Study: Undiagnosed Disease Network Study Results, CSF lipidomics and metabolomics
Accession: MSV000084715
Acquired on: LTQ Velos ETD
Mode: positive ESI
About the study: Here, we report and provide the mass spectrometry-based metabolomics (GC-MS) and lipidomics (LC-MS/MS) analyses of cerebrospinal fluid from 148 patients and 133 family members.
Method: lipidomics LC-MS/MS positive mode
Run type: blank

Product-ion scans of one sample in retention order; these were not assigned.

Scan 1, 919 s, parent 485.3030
(179.136 0.03), (181.190 0.02), (223.165 0.02), (237.169 0.02),
(239.109 0.02), (253.076 0.03), (267.056 0.03), (291.075 0.03),
(295.236 0.03), (297.075 0.02), (312.051 0.02), (313.245 0.03),
(325.190 0.02), (339.203 0.04), (353.224 0.08), (355.148 0.05),
(359.256 0.03), (367.194 0.02), (379.283 0.02), (381.218 0.02),
(397.247 0.04), (400.187 0.02), (400.985 0.02), (403.123 0.03),
(411.289 0.03), (424.318 0.03), (425.218 0.15), (426.503 0.05),
(427.161 0.06), (441.087 0.04), (443.532 0.02), (449.243 0.05),
(467.195 0.20), (468.356 0.07), (476.772 0.07), (485.298 1.00)

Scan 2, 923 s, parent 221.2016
(109.132 0.06), (111.152 0.03), (113.070 0.04), (123.080 0.06),
(125.127 0.07), (133.153 0.06), (155.027 0.05), (159.174 0.03),
(161.192 0.18), (162.188 0.07), (163.177 0.13), (173.195 0.04),
(175.202 0.17), (179.221 0.17), (203.211 1.00), (204.176 0.15)

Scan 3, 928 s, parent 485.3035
(195.159 0.09), (225.172 0.13), (239.000 0.10), (251.059 0.14),
(255.193 0.13), (267.112 0.14), (269.004 0.14), (291.195 0.10),
(295.225 0.13), (297.183 0.13), (313.101 0.09), (339.256 0.10),
(353.253 0.24), (355.274 0.29), (359.297 0.17), (365.110 0.11),
(367.346 0.14), (395.280 0.09), (397.226 0.22), (400.102 0.12),
(403.257 0.09), (411.135 0.18), (425.214 0.58), (426.250 0.14),
(427.197 0.19), (428.307 0.09), (439.370 0.18), (441.006 0.22),
(449.069 0.13), (453.302 0.13), (455.173 0.11), (466.512 0.17),
(467.416 1.00), (468.428 0.38), (476.265 0.14), (477.017 0.13)

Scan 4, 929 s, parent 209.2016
(113.060 0.07), (121.128 0.04), (124.166 0.07), (124.996 0.03),
(135.119 0.07), (139.094 0.18), (149.075 0.45), (151.085 0.06),
(153.123 0.11), (167.168 0.39), (168.070 0.02), (173.115 0.05),
(181.106 0.04), (191.162 1.00), (206.247 0.02)

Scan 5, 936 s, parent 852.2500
(268.983 0.03), (281.179 0.04), (283.192 0.03), (355.102 0.19),
(356.068 0.10), (357.119 0.14), (371.060 0.06), (372.087 0.05),
(373.144 0.09), (430.164 0.04), (431.254 0.05), (445.253 0.11),
(446.226 0.03), (447.202 0.08), (503.135 0.04), (504.258 0.04),
(505.218 0.08), (519.317 0.03), (521.265 0.05), (577.047 0.05),
(578.043 0.04), (579.174 0.12), (595.270 0.04), (767.246 0.02),
(767.903 0.02), (801.119 0.03), (815.117 0.03), (816.186 0.22),
(817.259 1.00)

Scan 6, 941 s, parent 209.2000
(109.149 0.04), (113.040 0.07), (123.106 0.05), (124.102 0.10),
(135.089 0.05), (138.135 0.03), (139.138 0.23), (149.037 0.48),
(151.130 0.11), (152.184 0.32), (153.154 0.10), (163.167 0.12),
(165.120 0.04), (167.182 0.34), (181.182 0.07), (191.135 1.00),
(192.154 0.25)

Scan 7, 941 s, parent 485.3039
(123.042 0.50), (132.113 0.20), (132.987 0.24), (133.085 0.19),
(137.058 0.27), (171.007 0.37), (181.084 0.60), (183.062 0.23),
(195.099 0.33), (209.080 0.24), (221.120 0.19), (223.096 0.34),
(239.128 0.23), (249.893 0.21), (252.158 0.19), (253.139 0.25),
(255.119 0.23), (256.267 0.29), (257.166 0.20), (267.120 0.26),
(295.151 0.23), (297.128 0.23), (325.161 0.30), (329.173 0.59),
(330.176 1.00), (343.188 0.23), (344.191 0.96), (353.191 0.55),
(367.210 0.22), (369.218 0.19), (382.681 0.21), (448.041 0.19),
(462.561 0.20), (471.104 0.17)

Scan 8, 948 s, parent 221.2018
(104.982 0.03), (125.168 0.08), (136.085 0.07), (155.091 0.04),
(161.192 0.29), (162.126 0.04), (163.174 0.22), (165.217 0.08),
(177.152 0.09), (179.165 0.22), (179.866 0.03), (189.206 0.04),
(192.145 0.03), (193.217 0.23), (203.178 1.00), (204.233 0.11),
(219.269 0.04)

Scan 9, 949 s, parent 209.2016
(113.151 0.08), (135.157 0.04), (137.168 0.02), (139.059 0.36),
(149.059 0.40), (151.177 0.19), (153.133 0.19), (166.125 0.10),
(167.085 0.38), (177.206 0.05), (191.137 1.00)

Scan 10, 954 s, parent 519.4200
(161.150 0.08), (197.138 0.08), (221.220 0.07), (255.236 0.10),
(287.193 0.07), (311.126 0.07), (313.213 0.12), (327.294 0.20),
(361.321 0.07), (369.190 0.08), (371.247 0.07), (387.292 0.15),
(389.127 0.08), (403.384 0.08), (405.444 0.07), (406.308 0.07),
(417.169 0.07), (419.320 0.07), (431.061 0.15), (434.056 0.09),
(435.170 0.23), (437.123 0.08), (443.235 0.07), (445.376 0.13),
(457.363 0.12), (459.221 0.42), (460.060 0.07), (461.181 0.59),
(462.156 0.10), (475.109 0.16), (476.218 0.14), (483.436 0.10),
(484.375 0.10), (501.295 1.00), (502.202 0.19), (510.798 0.09)

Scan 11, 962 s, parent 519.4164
(215.104 0.10), (267.207 0.08), (311.312 0.09), (317.247 0.07),
(319.043 0.15), (335.174 0.11), (339.240 0.07), (359.143 0.09),
(369.239 0.09), (371.225 0.11), (385.150 0.11), (387.230 0.17),
(389.253 0.08), (393.902 0.07), (403.396 0.07), (405.250 0.09),
(415.376 0.10), (421.135 0.10), (425.197 0.11), (431.242 0.20),
(433.815 0.06), (435.031 0.22), (445.319 0.19), (457.149 0.09),
(459.275 0.29), (460.091 0.07), (461.169 0.57), (473.466 0.12),
(475.259 0.22), (476.296 0.07), (483.386 0.23), (484.302 0.18),
(489.334 0.07), (501.313 1.00), (502.295 0.40), (514.036 0.19)

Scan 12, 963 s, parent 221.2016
(109.080 0.01), (111.143 0.01), (113.067 0.01), (139.165 0.01),
(140.941 0.01), (161.159 0.03), (162.147 0.02), (165.187 0.02),
(175.156 0.05), (179.153 0.04), (193.152 0.03), (203.188 0.20),
(204.080 0.02), (221.204 1.00)

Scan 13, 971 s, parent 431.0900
(147.066 0.07), (149.045 0.24), (150.044 0.04), (151.042 0.08),
(167.056 0.03), (225.043 0.03), (326.985 0.03), (341.019 0.22),
(342.019 0.26), (343.016 1.00), (359.029 0.15), (360.030 0.20),
(361.027 0.72), (431.088 0.28)

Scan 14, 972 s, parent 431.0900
(341.029 0.17), (342.067 0.19), (343.003 1.00), (358.961 0.03),
(360.044 0.03), (360.985 0.15)

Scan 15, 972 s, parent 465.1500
(115.940 0.05), (149.046 0.10), (150.046 0.06), (151.042 0.12),
(225.080 0.05), (321.127 0.07), (342.017 0.21), (343.017 0.38),
(344.017 1.00), (360.028 0.16), (361.029 0.23), (362.027 0.73),
(432.089 0.34)

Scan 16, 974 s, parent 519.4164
(123.100 0.09), (311.224 0.07), (313.203 0.14), (327.201 0.07),
(345.015 0.10), (355.344 0.08), (361.271 0.10), (369.019 0.11),
(377.056 0.10), (383.299 0.11), (385.235 0.07), (389.233 0.07),
(391.061 0.14), (399.263 0.10), (418.753 0.14), (425.437 0.09),
(431.318 0.13), (433.951 0.15), (435.024 0.30), (443.298 0.11),
(445.298 0.12), (447.051 0.07), (457.047 0.08), (459.062 0.56),
(460.003 0.09), (461.129 0.62), (462.160 0.10), (475.059 0.19),
(477.054 0.08), (483.131 0.14), (484.268 0.17), (487.181 0.09),
(501.264 1.00), (502.324 0.39), (507.865 0.08), (513.945 0.23)

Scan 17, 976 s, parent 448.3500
(85.070 0.09), (86.058 0.03), (141.102 0.28), (142.112 0.15),
(148.986 0.04), (289.107 0.22), (290.124 0.37), (307.177 0.06),
(308.178 0.08), (344.092 0.02), (431.039 0.07), (432.067 1.00)

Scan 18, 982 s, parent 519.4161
(237.232 0.07), (295.193 0.07), (313.134 0.11), (327.338 0.14),
(329.235 0.07), (333.345 0.08), (335.264 0.08), (349.215 0.07),
(357.321 0.10), (358.190 0.12), (369.174 0.07), (371.131 0.11),
(377.352 0.10), (379.276 0.07), (387.165 0.16), (399.293 0.08),
(403.270 0.08), (431.271 0.12), (434.496 0.19), (437.255 0.11),
(445.372 0.18), (447.312 0.07), (448.312 0.07), (459.263 0.29),
(461.188 0.42), (462.255 0.09), (473.398 0.14), (475.315 0.22),
(477.682 0.08), (483.260 0.27), (484.309 0.08), (487.167 0.08),
(501.308 1.00), (502.346 0.33), (510.698 0.31), (513.536 0.11)

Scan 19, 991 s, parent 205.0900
(95.130 0.06), (117.006 0.03), (119.157 0.06), (121.152 0.05),
(123.131 0.08), (133.155 0.04), (135.159 0.13), (145.182 0.19),
(146.054 0.02), (147.024 0.14), (149.038 1.00), (159.125 0.07),
(161.172 0.15), (164.124 0.08), (177.125 0.45), (187.112 0.60),
(191.960 0.04), (200.232 0.06)

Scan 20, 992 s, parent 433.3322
(85.099 0.39), (123.149 0.02), (127.107 0.70), (141.177 0.73),
(149.041 0.22), (166.983 0.03), (273.249 0.04), (275.082 0.91),
(289.132 1.00), (293.137 0.26), (303.353 0.03), (307.203 0.25),
(313.347 0.02), (319.165 0.05), (320.930 0.14), (322.966 0.07),
(345.244 0.05), (373.074 0.06), (375.094 0.07), (389.118 0.03),
(392.127 0.02), (397.307 0.04), (415.358 0.18), (416.321 0.19),
(424.914 0.02)

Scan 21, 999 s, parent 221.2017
(109.069 0.01), (121.094 0.01), (125.072 0.01), (137.166 0.01),
(147.120 0.02), (149.120 0.01), (150.044 0.01), (161.123 0.02),
(161.973 0.01), (163.116 0.04), (165.195 0.01), (175.195 0.04),
(191.241 0.01), (193.228 0.03), (203.113 0.17), (204.202 0.03),
(221.201 1.00)

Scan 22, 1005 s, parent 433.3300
(98.984 0.66), (108.869 0.04), (123.041 0.05), (133.087 0.07),
(149.024 1.00), (178.900 0.05), (198.225 0.05), (208.953 0.13),
(209.911 0.05), (210.951 0.17), (241.171 0.05), (306.243 0.05),
(341.238 0.04), (375.225 0.05), (377.262 0.05), (395.149 0.04)

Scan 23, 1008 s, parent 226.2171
(86.079 0.65), (100.139 0.82), (113.084 0.02), (114.133 0.02),
(122.133 0.05), (124.093 0.03), (126.119 0.04), (141.160 0.53),
(144.161 0.03), (152.182 0.05), (155.131 0.03), (166.121 0.89),
(167.185 1.00), (168.209 0.19), (184.149 0.09), (185.094 0.04),
(190.137 0.06), (191.141 0.03), (192.133 0.02), (194.225 0.03),
(208.169 0.41), (209.205 0.22)

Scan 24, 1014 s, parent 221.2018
(137.112 0.05), (149.126 0.06), (161.146 0.39), (162.112 0.10),
(163.123 0.27), (165.160 0.06), (175.214 0.36), (177.180 0.08),
(193.231 0.19), (203.138 1.00), (204.055 0.22)

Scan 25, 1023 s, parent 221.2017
(119.156 0.09), (125.158 0.07), (133.112 0.06), (136.164 0.05),
(148.950 0.04), (151.143 0.06), (161.190 0.18), (162.024 0.08),
(163.127 0.24), (164.214 0.07), (165.097 0.14), (175.175 0.24),
(177.187 0.10), (179.124 0.10), (179.956 0.05), (189.241 0.04),
(193.165 0.13), (203.106 1.00), (204.162 0.12)

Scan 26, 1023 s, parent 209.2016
(100.085 0.22), (109.109 0.03), (113.144 0.03), (124.129 0.14),
(125.141 0.03), (133.154 0.02), (135.103 0.06), (139.108 0.28),
(149.082 0.41), (151.088 0.12), (163.132 0.16), (165.123 0.02),
(166.203 0.09), (167.068 0.42), (177.172 0.03), (181.166 0.04),
(182.175 0.63), (191.077 1.00)

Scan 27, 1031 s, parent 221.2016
(95.118 0.03), (109.135 0.09), (111.146 0.05), (113.094 0.03),
(121.131 0.04), (123.130 0.04), (135.146 0.06), (136.162 0.05),
(137.062 0.07), (147.139 0.05), (151.109 0.06), (159.149 0.06),
(161.153 0.22), (165.139 0.07), (175.097 0.24), (177.146 0.12),
(178.954 0.17), (180.150 0.03), (185.202 0.05), (193.236 0.06),
(203.080 1.00), (204.088 0.19)

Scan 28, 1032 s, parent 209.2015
(113.110 0.04), (123.119 0.03), (125.148 0.03), (133.088 0.04),
(138.116 0.03), (139.107 0.26), (149.057 0.49), (151.082 0.05),
(152.180 0.25), (153.166 0.15), (165.183 0.02), (167.186 0.30),
(177.216 0.04), (181.059 0.05), (182.193 0.59), (191.092 1.00),
(192.209 0.22), (206.238 0.03)

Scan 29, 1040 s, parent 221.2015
(95.102 0.06), (148.154 0.05), (161.126 0.15), (163.193 0.38),
(165.154 0.16), (175.190 0.49), (179.174 0.28), (193.223 0.15),
(203.211 1.00), (204.159 0.28)

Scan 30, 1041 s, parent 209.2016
(68.941 0.02), (113.123 0.05), (121.128 0.07), (124.145 0.14),
(135.115 0.02), (138.168 0.03), (139.080 0.47), (149.119 0.49),
(152.173 0.47), (153.163 0.19), (163.153 0.11), (165.088 0.02),
(167.132 0.38), (168.167 0.03), (173.091 0.05), (177.187 0.05),
(181.168 0.06), (182.197 0.68), (190.067 0.02), (191.084 1.00),
(192.185 0.25)
